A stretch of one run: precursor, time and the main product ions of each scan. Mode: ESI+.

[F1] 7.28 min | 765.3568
low [<10%]:
710.3912, 191.7691, 765.3544, 761.3207, 707.3001, 362.6811, 194.0956
mid [10-30%]:
709.3976
high [30-70%]:
708.4030
top [>70%]:
707.3972

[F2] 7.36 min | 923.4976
low [<10%]:
129.0473, 198.9167, 157.0998, 920.4536, 376.3184, 920.4907, 217.1068, 419.1271, 511.0121
top [>70%]:
923.5009

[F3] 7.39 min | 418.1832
low [<10%]:
359.2455, 228.0511
mid [10-30%]:
192.1460, 252.2686, 284.1472, 135.0795, 198.0364, 329.0265
top [>70%]:
418.1833, 191.1417

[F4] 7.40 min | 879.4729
mid [10-30%]:
173.0824, 515.2977, 578.8542, 711.2940, 875.0068, 225.8811, 209.1107, 539.1501, 678.9200
top [>70%]:
879.4627

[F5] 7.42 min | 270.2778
low [<10%]:
135.1125, 170.0591, 149.1252, 154.9917, 186.1174, 253.1799
mid [10-30%]:
102.0934
top [>70%]:
270.2737

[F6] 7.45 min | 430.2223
mid [10-30%]:
219.0085, 186.0781, 179.1167, 217.1877, 386.1191, 428.1866, 309.0352, 331.2843, 142.1179
top [>70%]:
430.2218

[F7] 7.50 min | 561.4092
high [30-70%]:
239.1521, 190.1347, 117.1071, 436.2258, 117.0827, 307.2521, 360.1995, 558.3051, 145.0585
top [>70%]:
343.2034

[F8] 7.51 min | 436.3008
low [<10%]:
167.9875, 213.0528, 200.0459, 212.0558
mid [10-30%]:
259.2335, 189.1652, 325.1845, 155.0182
high [30-70%]:
324.1769
top [>70%]:
436.3024

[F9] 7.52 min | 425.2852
low [<10%]:
252.1449, 251.1516, 234.0126, 118.0595, 301.1668, 151.0318, 155.0707, 344.2083
mid [10-30%]:
105.0696
top [>70%]:
425.2870

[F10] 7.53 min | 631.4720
low [<10%]:
346.2401, 379.2135, 163.1434, 329.2256, 629.3295, 140.0551, 325.2141
mid [10-30%]:
328.2299
high [30-70%]:
345.2363
top [>70%]:
327.2274

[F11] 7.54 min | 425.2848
high [30-70%]:
148.0316, 189.1585, 197.0250, 135.0732, 302.0885, 223.1245, 382.2878, 382.3281, 331.1144
top [>70%]:
105.0562

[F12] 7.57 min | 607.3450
high [30-70%]:
397.1793, 379.1967, 604.3499
top [>70%]:
435.1892, 124.0741, 347.2092, 269.1223, 253.1397, 135.1114, 436.1685

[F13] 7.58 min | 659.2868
low [<10%]:
267.1167, 582.2417, 583.2418, 323.1793, 268.1194, 395.0910, 637.2737, 346.2255, 337.0205
top [>70%]:
659.2817

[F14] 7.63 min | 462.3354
low [<10%]:
161.0889, 367.2605, 233.0490, 121.0283, 232.1274
mid [10-30%]:
295.2000, 247.2086, 192.1403
high [30-70%]:
239.1396
top [>70%]:
191.1400

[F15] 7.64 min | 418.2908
low [<10%]:
375.1764, 316.0862, 252.1310, 167.0304, 104.0537
mid [10-30%]:
286.0387, 200.1519, 198.1845
high [30-70%]:
306.1662
top [>70%]:
418.2855

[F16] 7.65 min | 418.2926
low [<10%]:
207.1021, 133.0600, 198.0896, 172.0594
mid [10-30%]:
306.1693, 167.9917, 105.0687, 364.1101, 138.9025
top [>70%]:
418.2883

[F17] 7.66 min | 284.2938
mid [10-30%]:
135.0965, 171.1159, 169.0916, 211.1314, 130.1222, 119.0703, 217.0959
high [30-70%]:
134.0925
top [>70%]:
284.2911, 282.2223

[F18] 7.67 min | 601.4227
high [30-70%]:
543.3730, 186.1293, 389.2484, 326.3664, 243.1374, 159.1353, 127.1414, 447.3148
top [>70%]:
491.2761, 117.0892

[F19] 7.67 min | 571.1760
mid [10-30%]:
234.1454, 505.3292, 351.2025, 189.1451, 257.1537, 568.3842, 173.0798, 389.3128
high [30-70%]:
404.1880
top [>70%]:
571.1802

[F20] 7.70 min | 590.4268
mid [10-30%]:
99.0769, 281.1380, 531.3387, 277.1738, 531.3880
high [30-70%]:
588.4211, 108.0840, 588.3487, 530.3422
top [>70%]:
587.4135

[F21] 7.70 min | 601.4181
high [30-70%]:
447.2900, 197.1208, 563.3925, 448.3058, 505.3550, 108.0807, 117.0873, 279.2018, 390.2501
top [>70%]:
389.2461

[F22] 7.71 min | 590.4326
high [30-70%]:
117.0933, 178.1642, 313.1971, 331.2008, 499.2460
top [>70%]:
588.4163, 587.4138, 588.3288, 331.2201, 588.3568

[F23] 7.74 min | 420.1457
low [<10%]:
260.0176, 220.1622, 191.1377, 418.1786
mid [10-30%]:
364.0799, 316.0813, 253.1586, 106.0753
high [30-70%]:
167.9905
top [>70%]:
105.0684

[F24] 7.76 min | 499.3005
low [<10%]:
177.0328, 289.1524, 179.1298, 239.1416, 167.9927
mid [10-30%]:
133.1035, 185.0443, 105.0568, 235.1092
top [>70%]:
499.3006

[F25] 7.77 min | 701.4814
low [<10%]:
579.3702, 295.2027, 215.0665, 309.3615, 223.0955, 699.9377, 659.2831, 298.7842, 530.2589
top [>70%]:
701.4780

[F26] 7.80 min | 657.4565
low [<10%]:
327.2293, 159.1131, 323.1759, 145.0717, 463.3669, 159.0864, 391.2598, 195.1425, 242.8547
top [>70%]:
657.4507

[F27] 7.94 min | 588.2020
low [<10%]:
466.1392, 288.1488, 104.8876, 177.1284
mid [10-30%]:
403.2043, 570.1938, 404.2074, 558.0099, 571.1989
top [>70%]:
105.0670

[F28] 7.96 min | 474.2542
mid [10-30%]:
163.1092, 174.1405, 284.1175, 420.1773
high [30-70%]:
418.2161, 418.1835, 419.1700, 173.1381, 192.1516
top [>70%]:
191.1458

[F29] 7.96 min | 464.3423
mid [10-30%]:
251.1517, 149.0947, 352.2137, 191.1066, 464.3373, 163.1168, 182.1111
high [30-70%]:
190.1228, 232.1348
top [>70%]:
250.1453

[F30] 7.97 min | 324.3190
low [<10%]:
102.0893, 244.2529, 175.1189, 243.2114, 322.3109, 322.2698, 200.2031, 215.8889
mid [10-30%]:
243.2564
top [>70%]:
242.2509

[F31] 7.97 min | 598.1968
mid [10-30%]:
540.1483, 446.0946, 598.2055, 446.1245, 406.0617, 175.1158, 383.2373
high [30-70%]:
192.1523
top [>70%]:
191.1441, 596.2142

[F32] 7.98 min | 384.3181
high [30-70%]:
162.1356, 215.1729, 135.1171, 190.1595, 212.8746, 255.2194, 300.2282, 142.1243, 191.1488
top [>70%]:
302.2469

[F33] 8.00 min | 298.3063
top [>70%]:
296.2945, 184.8644, 199.1402, 228.1209, 296.2620, 120.0745, 169.9831, 130.0995, 200.1965, 201.1246

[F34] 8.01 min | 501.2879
high [30-70%]:
261.1257, 247.0882, 183.0340
top [>70%]:
206.0765, 333.8910, 149.0834, 162.0906, 191.0853, 420.0218, 205.0344

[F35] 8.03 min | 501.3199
low [<10%]:
187.1026, 289.1751, 179.0563, 303.1529, 223.0344, 446.0787, 261.1354, 207.1167
mid [10-30%]:
219.0790
top [>70%]:
501.3220

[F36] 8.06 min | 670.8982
mid [10-30%]:
621.8975, 331.2159, 400.9709, 158.0782, 219.0157, 580.1655, 522.3937, 329.8513, 342.7487
top [>70%]:
670.8896

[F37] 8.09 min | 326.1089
mid [10-30%]:
166.9754, 201.9473, 199.9011, 167.0088, 167.9827, 243.2924
high [30-70%]:
165.9899, 165.9632, 200.0057
top [>70%]:
199.9492

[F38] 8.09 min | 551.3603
high [30-70%]:
185.0636, 186.0767, 169.0401, 283.1797, 245.1211, 418.8111
top [>70%]:
185.0823, 283.1147, 439.2216, 233.1272

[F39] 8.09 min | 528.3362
mid [10-30%]:
362.0753, 186.0850, 139.0648, 181.0686, 526.3691, 359.2092, 132.0869
high [30-70%]:
105.0695, 105.0999
top [>70%]:
185.0807

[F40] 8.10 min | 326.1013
low [<10%]:
167.9762, 201.9925, 242.2374
mid [10-30%]:
199.9965, 167.0072, 200.9603, 201.9346
high [30-70%]:
165.9773, 166.9794
top [>70%]:
199.9613

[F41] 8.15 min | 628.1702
mid [10-30%]:
625.0295, 625.4572, 289.0414, 175.0161, 456.2769, 308.1378, 278.1375, 516.3733
high [30-70%]:
311.0739
top [>70%]:
191.1412

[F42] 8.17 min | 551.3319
mid [10-30%]:
167.0922, 308.1435, 164.0664, 379.1768, 121.0585, 492.3229
high [30-70%]:
139.0703, 139.0884
top [>70%]:
185.0693, 167.0626

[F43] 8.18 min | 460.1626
mid [10-30%]:
404.1442, 189.0815, 394.3247
high [30-70%]:
189.1461, 238.1164, 404.0870, 404.0720
top [>70%]:
237.1201, 189.1118, 237.1503

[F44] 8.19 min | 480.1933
mid [10-30%]:
239.1334, 398.1767, 313.1915, 157.0843, 398.0692, 314.2084, 96.0865
high [30-70%]:
295.2463, 296.2033
top [>70%]:
295.1887

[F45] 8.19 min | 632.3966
high [30-70%]:
223.0892, 465.1725, 105.0548, 293.2251, 266.1008, 211.1165, 572.4765
top [>70%]:
572.3162, 308.1674, 293.1185

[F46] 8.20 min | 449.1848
low [<10%]:
108.9905, 139.1102, 221.1431, 175.1233
mid [10-30%]:
168.9720, 169.9635, 123.0978, 169.9971
high [30-70%]:
167.9900
top [>70%]:
167.9692

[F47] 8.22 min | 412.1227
low [<10%]:
161.1347, 172.1326, 357.0938
mid [10-30%]:
190.1105, 356.1283, 190.0949, 190.1394
high [30-70%]:
189.1360, 356.0621
top [>70%]:
189.0995

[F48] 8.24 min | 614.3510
high [30-70%]:
165.0516, 351.9966, 202.9898, 131.1489
top [>70%]:
343.2000, 611.8672, 295.1880, 217.1132, 397.2542, 226.0854

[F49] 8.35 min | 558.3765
high [30-70%]:
254.1302, 558.3815, 197.0695, 500.3605, 334.1254, 386.2121, 276.1086, 236.1170, 234.1274
top [>70%]:
446.2415

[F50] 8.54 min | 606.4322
mid [10-30%]:
606.4380, 235.1323, 258.1519, 322.1589, 189.1285, 364.1809, 434.2913, 217.1266
high [30-70%]:
276.1589
top [>70%]:
295.2072

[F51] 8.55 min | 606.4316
mid [10-30%]:
434.3384
high [30-70%]:
258.1432, 259.1402, 322.1487, 336.1736, 434.2683, 217.1171, 235.1203
top [>70%]:
276.1460, 295.1873

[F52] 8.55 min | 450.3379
mid [10-30%]:
218.1614, 396.1277, 207.0079, 210.1306, 338.2087, 447.3129, 327.1849
high [30-70%]:
369.2678, 368.2055
top [>70%]:
368.2609

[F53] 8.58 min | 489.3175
mid [10-30%]:
265.0458, 322.1281, 111.0834, 282.8333, 433.2854, 199.8767
high [30-70%]:
377.2045, 265.0735, 321.1669
top [>70%]:
321.1266

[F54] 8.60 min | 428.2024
mid [10-30%]:
149.0946, 373.1404, 261.0386, 205.1481
high [30-70%]:
372.1440, 191.1432, 260.0189, 167.9970, 163.1094
top [>70%]:
316.0761

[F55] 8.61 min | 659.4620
mid [10-30%]:
333.1469, 599.4148, 205.1344, 260.1300, 330.2022, 111.0753, 98.9899, 375.2325, 192.1302
top [>70%]:
659.4630

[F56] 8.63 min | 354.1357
mid [10-30%]:
165.9649, 166.9814, 200.9832, 167.9997, 271.2997
high [30-70%]:
199.9506, 165.9891, 166.9982
top [>70%]:
199.9763, 270.2785

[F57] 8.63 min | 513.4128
high [30-70%]:
372.8010, 122.1177, 263.1118, 193.1325, 151.0641, 173.1482
top [>70%]:
132.0856, 415.2792, 285.2034, 345.1689

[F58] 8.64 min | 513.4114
high [30-70%]:
247.2244, 373.8140
top [>70%]:
222.1246, 293.2036, 263.0632, 175.0751, 356.1295, 263.0827, 291.2010, 504.8000

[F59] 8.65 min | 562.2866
low [<10%]:
356.0953, 233.1419, 191.1588, 233.1778, 395.2738, 189.1265, 395.3005, 189.1102
mid [10-30%]:
248.1975
top [>70%]:
247.1939

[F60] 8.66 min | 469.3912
high [30-70%]:
221.1525, 367.1540, 379.2120, 272.1033
top [>70%]:
135.0874, 238.0940, 261.8886, 221.9983, 252.1789, 212.1034

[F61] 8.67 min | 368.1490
low [<10%]:
201.9780, 200.9961, 168.0090, 167.9907, 166.9448, 201.9434
mid [10-30%]:
166.9979, 200.9635
high [30-70%]:
165.9880
top [>70%]:
199.9547

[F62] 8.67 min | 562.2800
low [<10%]:
189.1427, 395.2962, 233.1542, 339.2625, 370.1564, 251.0313
mid [10-30%]:
562.2821, 248.2128, 356.1184
top [>70%]:
247.2090

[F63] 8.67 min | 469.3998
high [30-70%]:
431.4025, 303.1935, 355.1803, 332.0948, 278.1574, 275.2442
top [>70%]:
291.2442, 295.8132, 297.0443, 148.1105

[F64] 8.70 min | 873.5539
high [30-70%]:
163.0974, 386.1782, 298.2200, 310.1074, 625.5166, 335.1510, 415.3075
top [>70%]:
541.3002, 145.0742, 217.0954

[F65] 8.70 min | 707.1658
mid [10-30%]:
705.4577, 580.3733, 357.0563, 358.0816, 267.0011
high [30-70%]:
579.3515, 705.5182, 327.0699, 453.2235
top [>70%]:
707.1702

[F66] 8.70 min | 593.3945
low [<10%]:
169.0680, 479.2690, 479.1798, 536.3253
mid [10-30%]:
213.0742, 481.2601, 533.3779, 229.0722
high [30-70%]:
591.3776
top [>70%]:
593.3896

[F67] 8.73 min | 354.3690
low [<10%]:
352.3475, 270.2763, 270.3023, 286.2996, 139.0543, 214.2147, 285.2621
mid [10-30%]:
285.2952, 199.9731
top [>70%]:
284.2986

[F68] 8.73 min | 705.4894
mid [10-30%]:
581.3799, 703.4786, 563.5145, 453.2732
high [30-70%]:
327.0760, 580.3679, 454.2261, 453.1989, 580.3241
top [>70%]:
579.3626

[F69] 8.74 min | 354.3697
low [<10%]:
285.3077, 285.2823, 270.2796, 352.3526, 116.1104, 135.1232, 109.0959, 271.2874
high [30-70%]:
284.2915
top [>70%]:
354.3648

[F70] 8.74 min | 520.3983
low [<10%]:
209.1309, 190.1423
mid [10-30%]:
191.1120, 408.2633, 149.0934, 163.1142, 251.1630
high [30-70%]:
296.1503, 278.1348
top [>70%]:
250.1385

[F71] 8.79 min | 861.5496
mid [10-30%]:
528.3235, 416.1738, 472.2818, 619.2955, 163.1136, 675.3710
high [30-70%]:
471.2490, 527.3463
top [>70%]:
415.1835, 527.3083

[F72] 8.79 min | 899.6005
low [<10%]:
406.1787, 394.0866, 199.9532, 261.2078, 682.4371, 261.1748, 509.2833
mid [10-30%]:
220.1701
high [30-70%]:
899.6042
top [>70%]:
219.1707

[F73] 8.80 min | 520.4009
low [<10%]:
209.1096
mid [10-30%]:
191.1121, 232.1295, 251.1516, 192.1122, 149.0960, 408.2701
high [30-70%]:
296.1537, 278.1365
top [>70%]:
250.1438

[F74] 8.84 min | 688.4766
low [<10%]:
629.4792, 516.3223, 262.1367, 629.4545, 251.0908
mid [10-30%]:
686.4595, 628.4307, 308.1479, 576.3506
top [>70%]:
688.4800

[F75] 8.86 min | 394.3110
mid [10-30%]:
95.0816, 103.0478, 392.3194, 171.1574, 97.0600, 153.0321, 114.0929, 153.0079
high [30-70%]:
392.3807
top [>70%]:
137.0395

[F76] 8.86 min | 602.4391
mid [10-30%]:
376.0536, 285.8130, 379.2007
high [30-70%]:
173.1300, 488.3013, 491.3050, 378.1624, 600.3530
top [>70%]:
490.2979, 600.4162

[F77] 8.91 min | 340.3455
low [<10%]:
256.2633, 102.0896, 116.1001, 256.2907, 158.1511, 144.1550, 144.1222, 257.2617, 102.1312
top [>70%]:
340.3432

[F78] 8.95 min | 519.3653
high [30-70%]:
172.1093, 171.0835, 407.2245, 177.1111
top [>70%]:
363.1711, 296.1669, 251.0622, 408.3074, 167.9997, 175.1491

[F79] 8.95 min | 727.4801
mid [10-30%]:
177.0517, 318.1446, 300.0509, 326.1777, 164.0016, 622.1050, 616.4156, 237.1285, 589.5637
top [>70%]:
727.4730

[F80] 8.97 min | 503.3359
mid [10-30%]:
252.0583, 378.2009, 408.2463, 253.0582, 251.8891, 475.3444, 142.0199, 169.9906
high [30-70%]:
377.1903
top [>70%]:
251.0455

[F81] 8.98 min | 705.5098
high [30-70%]:
327.0850, 246.1462, 123.1189, 580.2848, 316.1247, 580.3684, 305.1542
top [>70%]:
579.3627, 453.2198, 705.5090

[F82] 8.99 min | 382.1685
low [<10%]:
201.9588, 299.3076, 167.9892, 168.9780, 199.9269
mid [10-30%]:
165.9741, 166.9818, 298.3083, 200.9653
top [>70%]:
199.9627

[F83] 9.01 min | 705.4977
mid [10-30%]:
223.0633, 278.1356
high [30-70%]:
579.3657, 195.0040, 328.0814, 580.3505, 291.1236, 290.1217
top [>70%]:
327.0776, 453.2245

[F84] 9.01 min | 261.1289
low [<10%]:
245.1018, 189.1633, 247.7760, 164.1012, 146.0927
mid [10-30%]:
185.1372
top [>70%]:
261.1277

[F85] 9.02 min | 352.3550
low [<10%]:
123.1136, 170.1535, 156.1399, 270.2750, 285.3002, 136.0010, 350.2030
mid [10-30%]:
167.9928, 169.9870
top [>70%]:
352.3563

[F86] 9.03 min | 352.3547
low [<10%]:
270.7890, 270.2716, 333.1302, 169.9933
mid [10-30%]:
298.3036, 168.9915, 270.3204, 176.1028
top [>70%]:
352.3557, 167.9926

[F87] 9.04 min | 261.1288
low [<10%]:
210.8942, 185.0665, 184.0615, 186.1775
mid [10-30%]:
167.0646, 179.1001, 177.0906
top [>70%]:
261.1300

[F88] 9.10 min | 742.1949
high [30-70%]:
359.0263, 149.0477, 341.0206, 301.0598, 221.0810, 342.0236, 415.0312
top [>70%]:
299.0631, 281.0497, 225.0403

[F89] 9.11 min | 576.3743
mid [10-30%]:
251.0470, 518.3464, 266.0612, 392.1964, 353.1598, 173.0746, 193.0811
high [30-70%]:
391.2047, 517.3331
top [>70%]:
265.0609

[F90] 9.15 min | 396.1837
low [<10%]:
201.9571, 168.9766, 167.9933, 172.9470, 219.8699, 133.0839
mid [10-30%]:
165.9741, 200.9646
high [30-70%]:
166.9862
top [>70%]:
199.9647

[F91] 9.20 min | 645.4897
low [<10%]:
166.9841, 167.1027
mid [10-30%]:
337.2248, 309.2041, 178.0871, 497.3558, 310.1588, 209.1414
high [30-70%]:
193.1182
top [>70%]:
177.0840

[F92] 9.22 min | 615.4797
low [<10%]:
241.0671, 223.0576, 195.0612, 469.3460
mid [10-30%]:
337.2361, 169.0489, 178.0881, 309.2056
high [30-70%]:
193.1183
top [>70%]:
177.0868

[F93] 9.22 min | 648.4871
mid [10-30%]:
265.1762, 406.2305, 304.1518, 309.2066, 227.0982
high [30-70%]:
193.1189, 378.2301, 286.1413, 190.1205
top [>70%]:
177.0860

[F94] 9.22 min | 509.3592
low [<10%]:
395.1700, 315.7459, 507.2863, 461.4193
mid [10-30%]:
397.2473, 371.7941, 285.1184, 324.1974, 421.1672
top [>70%]:
509.3529

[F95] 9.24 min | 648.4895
high [30-70%]:
177.0903, 177.0741, 190.1233, 304.1461, 322.1606, 245.1125, 305.1219
top [>70%]:
378.2232, 286.1414, 406.2230

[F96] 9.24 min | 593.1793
mid [10-30%]:
314.0650, 356.1187, 370.1247, 428.1702, 427.1481, 426.0926, 427.2869
high [30-70%]:
427.1920, 426.2738
top [>70%]:
426.1832

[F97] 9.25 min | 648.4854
mid [10-30%]:
360.2228, 322.1649, 177.0854, 245.1174
high [30-70%]:
286.1449, 190.1205, 304.1544, 406.2308, 226.1220
top [>70%]:
378.2261

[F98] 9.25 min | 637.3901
low [<10%]:
173.1240, 162.9567, 634.4787
mid [10-30%]:
502.2398, 634.4377, 523.3040, 522.3268
high [30-70%]:
501.2526, 637.3845
top [>70%]:
635.4356

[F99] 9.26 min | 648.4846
mid [10-30%]:
245.1195
high [30-70%]:
378.2342, 406.2130, 190.1198, 322.1639, 350.1631, 462.2830, 226.1276
top [>70%]:
286.1469, 304.1615

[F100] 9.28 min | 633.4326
low [<10%]:
523.3102, 107.0497, 403.2578, 577.3947, 447.2370, 524.3375
mid [10-30%]:
409.1754, 522.3183
high [30-70%]:
521.3127
top [>70%]:
633.4411

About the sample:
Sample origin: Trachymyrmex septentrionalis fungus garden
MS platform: maXis
Material: fungus garden
Extract: dichloromethane-methanol 2:1
Method: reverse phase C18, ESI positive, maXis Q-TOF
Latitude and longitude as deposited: 34.39 N, 79.00 W
Dataset: IIN - Fungus-growing T. septentrionalis Gardens Extracts LC-MS/MS
Repository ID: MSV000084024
